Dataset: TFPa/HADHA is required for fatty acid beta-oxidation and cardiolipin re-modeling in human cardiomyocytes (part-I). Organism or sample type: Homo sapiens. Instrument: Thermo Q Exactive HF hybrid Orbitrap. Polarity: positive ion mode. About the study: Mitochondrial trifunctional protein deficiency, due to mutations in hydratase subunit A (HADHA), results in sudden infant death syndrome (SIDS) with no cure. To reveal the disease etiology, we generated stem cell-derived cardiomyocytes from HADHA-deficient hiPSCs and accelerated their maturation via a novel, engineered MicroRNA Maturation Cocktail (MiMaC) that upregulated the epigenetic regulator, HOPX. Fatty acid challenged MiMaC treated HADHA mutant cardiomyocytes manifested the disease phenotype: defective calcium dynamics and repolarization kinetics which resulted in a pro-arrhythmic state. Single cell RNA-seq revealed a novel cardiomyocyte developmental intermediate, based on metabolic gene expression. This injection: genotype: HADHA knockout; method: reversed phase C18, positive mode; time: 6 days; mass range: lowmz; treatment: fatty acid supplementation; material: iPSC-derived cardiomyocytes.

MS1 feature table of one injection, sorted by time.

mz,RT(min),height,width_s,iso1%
218.943,10.36,2.1e6,5,-
218.950,10.36,1.3e6,5,-
931.850,10.36,1.1e6,5,-
304.214,10.36,7.6e5,5,-
915.811,10.36,6.9e5,5,-
601.519,10.36,6.9e5,5,-
131.165,10.36,2.7e5,3,-
844.009,10.36,2.3e5,4,-
304.208,10.37,7.4e5,4,-
887.791,10.37,3.8e5,7,-
603.534,10.37,2.4e5,10,-
160.023,10.37,5.0e5,2,-
170.096,10.38,3.9e5,3,-
874.866,10.39,1.6e6,5,-
875.889,10.39,9.4e5,4,-
916.829,10.39,7.5e5,6,82
941.826,10.39,4.2e5,1,-
857.758,10.39,3.9e5,3,-
464.373,10.40,3.7e5,3,-
1002.849,10.41,2.2e6,5,65
225.196,10.41,2.2e6,5,21
930.848,10.41,1.8e6,6,-
956.862,10.41,1.4e6,3,49
225.447,10.41,1.4e6,5,-
225.203,10.41,1.2e6,5,-
895.716,10.41,1.1e6,6,61
225.454,10.41,8.1e5,5,-
937.699,10.41,5.6e5,5,-
882.751,10.41,4.7e5,6,-
908.809,10.42,9.3e5,5,88
921.729,10.42,8.5e5,7,64
167.034,10.42,6.4e5,18,-
139.123,10.42,6.0e5,20,-
942.843,10.42,5.5e5,7,82
955.774,10.42,4.8e5,4,-
883.793,10.43,3.1e5,6,-
982.793,10.43,2.4e5,3,-
279.141,10.44,3.6e5,15,-
194.117,10.44,2.2e5,6,-
218.084,10.44,2.0e5,8,-
